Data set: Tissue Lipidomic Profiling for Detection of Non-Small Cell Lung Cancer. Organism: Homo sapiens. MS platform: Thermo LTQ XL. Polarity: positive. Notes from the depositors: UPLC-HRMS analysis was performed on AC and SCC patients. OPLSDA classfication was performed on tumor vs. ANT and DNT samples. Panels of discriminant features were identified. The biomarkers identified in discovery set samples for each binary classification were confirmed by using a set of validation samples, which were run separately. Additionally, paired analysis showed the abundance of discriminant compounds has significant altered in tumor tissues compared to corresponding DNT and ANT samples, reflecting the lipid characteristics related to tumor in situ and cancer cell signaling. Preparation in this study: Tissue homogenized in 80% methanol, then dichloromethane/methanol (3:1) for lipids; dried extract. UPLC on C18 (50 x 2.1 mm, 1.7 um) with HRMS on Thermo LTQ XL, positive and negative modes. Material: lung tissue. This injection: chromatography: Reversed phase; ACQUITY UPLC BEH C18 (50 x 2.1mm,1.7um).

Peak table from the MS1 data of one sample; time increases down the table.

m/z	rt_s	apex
623.4980	894	8.8e6
868.7312	895	4.0e7
430.3718	898	6.7e6
573.4825	898	6.2e6
599.4983	900	1.1e8
766.6844	901	8.6e6
818.7152	903	3.9e7
792.7003	903	2.2e7
844.7301	905	1.0e8
901.7158	907	6.4e6
896.7605	909	3.1e8
870.7453	910	2.1e8
920.7602	910	5.4e7
946.7756	910	2.0e7
973.7950	914	5.3e6
601.5125	915	1.8e7
627.5287	915	5.9e6
429.3686	916	2.0e7
858.7457	916	1.8e7
884.7603	916	1.0e7
445.3626	917	5.6e6
922.7754	918	9.8e7
794.7140	921	2.0e7
846.7430	922	2.2e8
820.7280	922	7.4e7
877.7138	925	1.7e7
903.7281	925	1.3e7
872.7581	926	7.1e8
898.7733	926	3.7e8
855.7301	927	6.7e6
121.1208	932	4.9e7
948.7890	932	2.0e7
974.8041	932	5.5e6
860.7596	933	3.2e7
950.8045	933	2.0e7
834.7445	933	1.7e7
886.7750	934	2.2e7
904.7332	936	7.9e6
369.3473	937	1.5e8
924.7896	937	8.8e7
666.6105	937	3.5e7
929.7452	937	8.1e6
822.7424	940	5.8e7
874.7730	942	8.9e8
900.7884	942	3.8e8
848.7579	942	2.5e8
879.7285	942	2.4e7
100.0860	942	1.7e7
575.4953	942	1.5e7
100.1974	942	1.1e7
577.5106	942	1.1e7
853.7134	942	8.6e6
905.7440	944	1.0e7
100.0864	945	1.5e7
100.1979	945	1.1e7
862.7747	950	3.4e7
836.7595	950	1.3e7
888.7900	951	2.9e7
952.8198	951	2.0e7
914.8040	951	5.5e6
926.8044	954	6.8e7
881.7446	957	2.2e7
100.3099	957	1.2e7
876.7895	958	5.8e8
902.8047	958	3.2e8
850.7742	958	2.1e8
824.7580	958	2.4e7
577.5114	958	2.4e7
905.8143	958	1.8e7
603.5269	958	1.3e7
100.4217	958	7.8e6
551.4961	958	7.4e6
370.3501	960	7.3e6
882.7481	961	1.0e7
907.7609	961	1.0e7
855.7300	961	7.3e6
928.8191	963	2.9e7
663.4456	963	5.6e6
954.8365	967	1.1e7
916.8211	967	5.5e6
890.8071	968	2.1e7
864.7915	968	1.4e7
930.8382	974	2.7e7
904.8233	975	1.7e8
956.8539	975	6.5e6
100.6461	975	5.1e6
878.8073	976	1.4e8
853.7956	976	1.5e7
100.5346	976	7.7e6
909.7780	976	6.7e6
605.5448	976	6.0e6
906.8401	991	3.1e7
932.8568	991	1.6e7
881.8291	992	6.1e6
429.3703	997	1.1e7
